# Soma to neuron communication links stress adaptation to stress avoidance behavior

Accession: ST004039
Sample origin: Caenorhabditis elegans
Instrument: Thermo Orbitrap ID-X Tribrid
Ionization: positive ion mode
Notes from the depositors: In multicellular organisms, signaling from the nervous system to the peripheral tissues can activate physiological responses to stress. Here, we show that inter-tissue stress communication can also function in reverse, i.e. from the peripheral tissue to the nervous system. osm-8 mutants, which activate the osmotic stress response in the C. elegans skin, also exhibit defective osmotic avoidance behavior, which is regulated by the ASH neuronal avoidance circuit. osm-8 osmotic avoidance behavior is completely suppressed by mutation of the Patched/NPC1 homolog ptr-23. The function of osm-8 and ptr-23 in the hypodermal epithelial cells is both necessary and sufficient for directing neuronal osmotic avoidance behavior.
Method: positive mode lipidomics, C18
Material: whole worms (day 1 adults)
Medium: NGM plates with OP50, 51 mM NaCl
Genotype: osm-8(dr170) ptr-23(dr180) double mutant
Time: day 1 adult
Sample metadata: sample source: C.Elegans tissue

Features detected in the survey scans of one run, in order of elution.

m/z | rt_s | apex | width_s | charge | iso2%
269.138 | 13 | 1.5e5 | 16 | - | -
269.138 | 22 | 1.4e5 | 9 | - | -
300.202 | 39 | 1.5e6 | 8 | - | -
298.097 | 39 | 1.5e6 | 8 | 1 | -
608.385 | 39 | 9.4e5 | 8 | 1 | -
308.134 | 39 | 9.3e5 | 5 | - | -
284.160 | 39 | 7.2e5 | 6 | - | -
574.286 | 39 | 7.0e5 | 6 | - | -
818.359 | 39 | 4.8e5 | 5 | - | -
352.160 | 39 | 2.1e5 | 11 | - | -
520.275 | 39 | 1.6e5 | 6 | - | -
328.197 | 39 | 1.4e5 | 8 | - | -
564.359 | 40 | 1.3e6 | 8 | - | -
327.201 | 40 | 1.3e6 | 8 | - | -
302.196 | 40 | 1.2e6 | 8 | 1 | -
257.197 | 40 | 7.5e5 | 11 | - | -
331.270 | 40 | 7.1e5 | 5 | - | -
315.275 | 40 | 6.4e5 | 5 | - | -
295.213 | 40 | 6.2e5 | 6 | - | -
652.411 | 40 | 5.4e5 | 8 | - | -
371.227 | 40 | 4.6e5 | 6 | - | -
446.238 | 40 | 3.2e5 | 8 | - | -
696.437 | 40 | 3.2e5 | 8 | - | -
328.233 | 40 | 2.9e5 | 9 | - | -
377.145 | 40 | 1.9e5 | 8 | - | -
970.491 | 40 | 1.9e5 | 25 | - | -
393.209 | 42 | 1.2e6 | 8 | - | -
616.384 | 42 | 1.1e6 | 5 | 1 | -
437.235 | 42 | 9.5e5 | 8 | - | -
481.262 | 42 | 7.4e5 | 8 | - | -
356.270 | 42 | 7.4e5 | 6 | - | -
477.380 | 42 | 6.6e5 | 5 | - | -
255.243 | 42 | 6.2e5 | 6 | - | -
270.217 | 42 | 5.4e5 | 8 | - | -
269.222 | 42 | 4.6e5 | 14 | - | -
255.207 | 42 | 4.5e5 | 14 | - | -
350.181 | 42 | 3.8e5 | 11 | - | -
284.233 | 42 | 3.7e5 | 5 | - | -
256.201 | 42 | 3.2e5 | 14 | - | -
253.191 | 42 | 2.6e5 | 11 | - | -
